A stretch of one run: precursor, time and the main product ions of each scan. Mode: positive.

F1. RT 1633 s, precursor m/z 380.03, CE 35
{"msms": [[310.00,197],[311.02,417],[311.99,999],[312.99,137]]}

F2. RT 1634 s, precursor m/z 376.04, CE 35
{"msms": [[307.94,999],[308.95,138]]}

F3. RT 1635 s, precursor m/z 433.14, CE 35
{"msms": [[127.01,999],[128.10,62],[144.96,57],[162.95,85],[270.84,59],[288.92,104],[307.03,94],[397.21,34]]}

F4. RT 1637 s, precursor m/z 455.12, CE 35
{"msms": [[185.16,95],[267.08,105],[311.14,201],[312.08,33],[329.10,999],[330.11,118],[353.13,112],[393.14,530],[394.12,124],[395.14,608],[396.14,128],[437.15,96]]}

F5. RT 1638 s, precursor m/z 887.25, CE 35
{"msms": [[455.15,999]]}

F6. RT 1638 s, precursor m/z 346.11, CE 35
{"msms": [[140.04,82],[146.99,169],[148.09,186],[165.06,158],[166.11,205],[181.94,38],[224.23,34],[260.28,48],[264.22,76],[266.17,49],[284.14,405],[285.15,94],[302.21,77],[309.72,80],[328.12,999],[329.03,174]]}

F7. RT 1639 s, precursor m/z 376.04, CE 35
{"msms": [[307.98,999],[309.04,123]]}

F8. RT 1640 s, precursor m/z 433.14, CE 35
{"msms": [[127.03,999],[128.02,71],[145.01,39],[162.99,69],[270.95,46],[288.89,113],[306.96,97]]}

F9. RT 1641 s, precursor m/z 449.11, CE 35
{"msms": [[287.13,999],[288.14,174]]}

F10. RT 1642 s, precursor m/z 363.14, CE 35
{"msms": [[346.11,999],[347.14,117]]}

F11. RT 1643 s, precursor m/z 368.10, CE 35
{"msms": [[271.16,56],[282.10,145],[306.10,42],[324.13,999],[325.11,131]]}

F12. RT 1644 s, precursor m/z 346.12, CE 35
{"msms": [[97.98,37],[140.18,149],[148.18,32],[165.20,58],[166.03,35],[206.28,32],[224.18,60],[248.15,44],[265.99,59],[284.16,599],[285.22,88],[302.17,231],[309.99,89],[311.04,47],[328.16,999],[329.23,187]]}

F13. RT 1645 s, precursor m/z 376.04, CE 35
{"msms": [[307.97,999],[308.96,111]]}

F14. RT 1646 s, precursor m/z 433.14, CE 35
{"msms": [[126.99,999],[128.15,55],[145.02,53],[163.04,64],[270.94,71],[288.89,113],[306.96,76]]}

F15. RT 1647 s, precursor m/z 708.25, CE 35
{"msms": [[314.05,92],[316.46,51],[346.13,181],[355.68,78],[361.22,49],[362.98,999],[535.08,143],[535.96,72],[545.18,51],[546.45,52],[588.99,47],[609.46,156],[638.24,59],[664.37,63],[688.30,64],[689.30,175],[690.27,166],[691.29,52]]}

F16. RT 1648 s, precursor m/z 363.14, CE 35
{"msms": [[346.13,999],[347.17,125]]}

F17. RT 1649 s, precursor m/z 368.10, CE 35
{"msms": [[227.07,30],[271.13,49],[282.11,140],[306.17,41],[324.10,999],[325.15,154]]}

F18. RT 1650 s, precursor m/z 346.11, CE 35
{"msms": [[99.10,40],[140.15,84],[224.19,45],[248.08,54],[260.20,48],[266.17,44],[284.13,473],[285.26,48],[302.05,151],[328.12,999],[329.22,96]]}

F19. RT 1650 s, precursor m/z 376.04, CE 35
{"msms": [[307.94,999],[308.93,128]]}

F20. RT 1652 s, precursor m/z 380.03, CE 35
{"msms": [[309.95,175],[310.94,422],[311.93,999],[312.91,134],[364.05,127]]}

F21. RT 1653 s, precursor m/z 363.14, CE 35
{"msms": [[244.12,74],[346.05,999],[347.08,116]]}

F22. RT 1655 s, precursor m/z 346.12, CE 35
{"msms": [[140.21,39],[213.57,30],[224.08,33],[230.16,47],[248.17,36],[264.30,119],[284.10,343],[285.04,75],[285.98,33],[297.18,30],[302.16,119],[328.10,999],[329.29,203]]}

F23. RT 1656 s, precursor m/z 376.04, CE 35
{"msms": [[307.94,999],[308.97,134]]}

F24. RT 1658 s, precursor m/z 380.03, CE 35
{"msms": [[201.81,35],[309.95,158],[310.96,383],[311.90,999],[313.02,118],[364.00,296]]}

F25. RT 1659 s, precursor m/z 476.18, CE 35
{"msms": [[147.03,380],[150.02,59],[165.08,501],[171.12,33],[189.12,202],[207.06,261],[240.97,34],[243.20,93],[258.78,102],[261.07,144],[279.06,999],[280.03,45],[294.77,129],[296.91,171],[308.84,389],[312.09,146],[326.68,555],[344.12,129]]}

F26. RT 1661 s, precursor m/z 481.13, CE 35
{"msms": [[299.11,32],[317.16,999],[318.14,148],[349.22,63],[438.97,38],[439.96,335],[440.98,66],[457.69,56]]}

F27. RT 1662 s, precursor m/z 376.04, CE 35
{"msms": [[307.92,999],[308.93,132]]}

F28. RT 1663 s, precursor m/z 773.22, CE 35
{"msms": [[303.09,668],[448.97,999],[610.88,281]]}

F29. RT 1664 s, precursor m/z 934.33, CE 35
{"msms": [[279.04,48],[326.90,33],[475.97,999]]}

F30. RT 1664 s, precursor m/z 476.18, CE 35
{"msms": [[147.09,312],[150.18,64],[165.09,496],[189.10,179],[206.99,254],[243.10,93],[258.98,103],[260.97,137],[279.08,999],[280.10,37],[294.98,139],[296.93,202],[308.92,345],[312.09,147],[326.63,507],[344.15,111],[440.73,39]]}

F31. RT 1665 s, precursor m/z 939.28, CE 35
{"msms": [[481.12,999]]}

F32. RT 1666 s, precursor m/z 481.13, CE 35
{"msms": [[317.10,999],[318.20,125],[349.22,63],[439.43,62],[440.03,197]]}

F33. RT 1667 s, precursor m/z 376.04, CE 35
{"msms": [[307.91,999],[308.92,120]]}

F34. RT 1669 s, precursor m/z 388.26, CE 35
{"msms": [[371.15,999],[372.27,140]]}

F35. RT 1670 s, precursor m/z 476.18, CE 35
{"msms": [[147.05,342],[150.06,68],[165.13,529],[189.12,192],[207.12,221],[243.18,109],[258.74,108],[261.07,126],[279.07,999],[280.13,48],[294.88,106],[296.88,207],[308.90,334],[312.12,122],[326.07,55],[326.72,486],[327.67,40],[344.16,132]]}

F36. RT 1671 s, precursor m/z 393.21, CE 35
{"msms": [[149.06,583],[150.12,230],[195.37,328],[261.37,165],[279.95,142],[309.89,189],[311.06,423],[313.36,132],[345.22,236],[347.21,279],[349.23,999],[350.20,145],[353.33,226],[365.17,230],[373.74,297],[374.87,619],[375.51,302],[393.10,440]]}

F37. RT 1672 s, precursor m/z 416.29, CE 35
{"msms": [[371.14,999],[372.23,165]]}

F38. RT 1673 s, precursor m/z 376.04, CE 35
{"msms": [[307.94,999],[308.90,138]]}

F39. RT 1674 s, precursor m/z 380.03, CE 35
{"msms": [[309.95,170],[310.92,420],[311.90,999],[312.92,102]]}

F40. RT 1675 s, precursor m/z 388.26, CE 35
{"msms": [[371.19,999],[372.25,134]]}

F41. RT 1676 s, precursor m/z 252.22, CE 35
{"msms": [[175.11,39],[207.03,999],[208.08,107],[211.16,45]]}

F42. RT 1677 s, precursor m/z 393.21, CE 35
{"msms": [[149.14,311],[150.04,181],[166.86,229],[210.93,96],[229.16,153],[273.05,207],[279.11,177],[288.23,100],[304.94,176],[310.12,191],[318.96,166],[327.39,191],[331.15,126],[348.17,100],[349.24,959],[374.49,215],[375.36,619],[393.22,999]]}

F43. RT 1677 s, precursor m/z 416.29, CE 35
{"msms": [[371.20,999],[372.26,158]]}

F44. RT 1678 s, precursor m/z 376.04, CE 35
{"msms": [[308.00,999],[308.95,126]]}

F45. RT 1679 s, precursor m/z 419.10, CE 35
{"msms": [[273.17,43],[287.09,999],[288.11,158],[372.21,81]]}

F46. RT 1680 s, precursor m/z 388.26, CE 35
{"msms": [[227.22,51],[371.18,999],[372.28,151]]}

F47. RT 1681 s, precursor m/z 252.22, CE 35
{"msms": [[175.18,47],[207.05,999],[208.23,58],[211.17,51]]}

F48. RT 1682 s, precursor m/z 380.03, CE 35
{"msms": [[309.95,200],[310.94,415],[311.93,999],[312.90,125]]}

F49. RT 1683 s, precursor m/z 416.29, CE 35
{"msms": [[371.15,999],[372.25,175]]}

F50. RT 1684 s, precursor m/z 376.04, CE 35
{"msms": [[307.93,999],[308.88,122]]}

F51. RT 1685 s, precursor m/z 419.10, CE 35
{"msms": [[273.19,33],[287.09,999],[288.09,160]]}

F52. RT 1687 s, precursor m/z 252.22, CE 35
{"msms": [[175.08,50],[207.07,999],[208.19,86],[211.12,57]]}

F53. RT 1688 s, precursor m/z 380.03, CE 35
{"msms": [[310.03,369],[311.03,409],[311.98,999],[312.99,113]]}

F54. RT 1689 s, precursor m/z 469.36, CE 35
{"msms": [[209.05,318],[235.27,225],[305.09,204],[306.05,489],[307.14,90],[309.21,140],[329.13,145],[385.81,97],[396.84,105],[397.59,137],[422.07,105],[425.16,194],[432.19,150],[433.21,85],[450.12,999],[451.09,269],[452.12,339],[458.96,95]]}

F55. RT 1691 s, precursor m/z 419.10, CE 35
{"msms": [[273.19,33],[287.09,999],[288.08,153]]}

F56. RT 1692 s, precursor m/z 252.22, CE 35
{"msms": [[175.08,47],[207.02,999],[208.07,96],[210.88,52]]}

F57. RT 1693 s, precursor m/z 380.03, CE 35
{"msms": [[309.98,168],[311.01,435],[311.97,999],[312.97,111]]}

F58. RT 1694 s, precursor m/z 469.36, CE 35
{"msms": [[209.21,33],[235.22,65],[305.10,85],[306.09,172],[307.13,38],[396.82,76],[397.64,439],[424.03,31],[425.19,41],[426.98,39],[432.20,199],[433.21,48],[449.29,79],[450.20,999],[451.19,248],[452.05,100]]}

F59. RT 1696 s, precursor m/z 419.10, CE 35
{"msms": [[287.13,999],[288.18,174]]}

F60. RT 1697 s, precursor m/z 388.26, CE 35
{"msms": [[371.16,999],[372.15,101]]}

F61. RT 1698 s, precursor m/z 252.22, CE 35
{"msms": [[175.04,44],[207.07,999],[208.07,93],[210.77,51]]}

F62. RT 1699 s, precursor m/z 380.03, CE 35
{"msms": [[309.94,195],[310.95,446],[311.92,999],[312.91,144]]}

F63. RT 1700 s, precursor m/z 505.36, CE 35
{"msms": [[271.22,999],[313.05,85],[339.04,106],[342.39,145],[372.15,217],[374.20,80],[388.98,309],[427.03,126],[444.30,82],[445.15,184],[457.92,97],[458.98,152],[460.11,170],[485.41,108],[486.10,351],[487.16,422],[488.37,99],[494.86,129]]}

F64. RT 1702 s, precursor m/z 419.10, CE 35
{"msms": [[273.21,35],[287.08,999],[288.07,156]]}

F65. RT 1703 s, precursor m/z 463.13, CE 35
{"msms": [[301.11,999],[302.13,174]]}

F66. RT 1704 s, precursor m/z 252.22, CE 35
{"msms": [[175.08,47],[207.09,999],[208.16,97],[210.87,79]]}

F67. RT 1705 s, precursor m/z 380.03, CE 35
{"msms": [[310.00,162],[311.02,393],[311.99,999],[313.07,112]]}

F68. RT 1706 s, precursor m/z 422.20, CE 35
{"msms": [[176.05,44],[273.15,35],[274.16,72],[275.42,49],[276.06,180],[287.06,104],[288.09,95],[289.06,239],[290.17,30],[293.12,999],[294.17,122]]}

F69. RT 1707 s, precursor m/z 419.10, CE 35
{"msms": [[273.28,38],[287.12,999],[288.18,169]]}

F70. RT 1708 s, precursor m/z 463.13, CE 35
{"msms": [[301.16,999],[302.16,172]]}

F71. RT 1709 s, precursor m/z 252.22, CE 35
{"msms": [[175.19,42],[207.05,999],[208.07,80],[229.12,100]]}

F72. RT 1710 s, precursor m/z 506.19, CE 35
{"msms": [[177.08,458],[195.08,999],[219.06,90],[237.09,145],[273.09,98],[309.02,384],[312.15,121],[326.81,136],[338.77,148],[356.02,115],[356.69,208],[384.44,247],[414.76,795],[415.90,207],[432.88,125],[442.91,250],[458.87,512],[459.95,103]]}

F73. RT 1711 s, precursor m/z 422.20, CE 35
{"msms": [[176.12,46],[273.20,32],[274.19,75],[275.30,42],[276.08,199],[287.15,83],[288.06,74],[289.07,180],[293.11,999],[294.07,124],[333.20,32]]}

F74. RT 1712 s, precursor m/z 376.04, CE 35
{"msms": [[307.97,999],[309.03,127]]}

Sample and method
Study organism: Lotus japonicus
Instrument: LTQ-FT (Thermo Fisher Scientific)
Run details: organism: Lotus japonicus; tissue: stem; ecotype: B-129
Dataset: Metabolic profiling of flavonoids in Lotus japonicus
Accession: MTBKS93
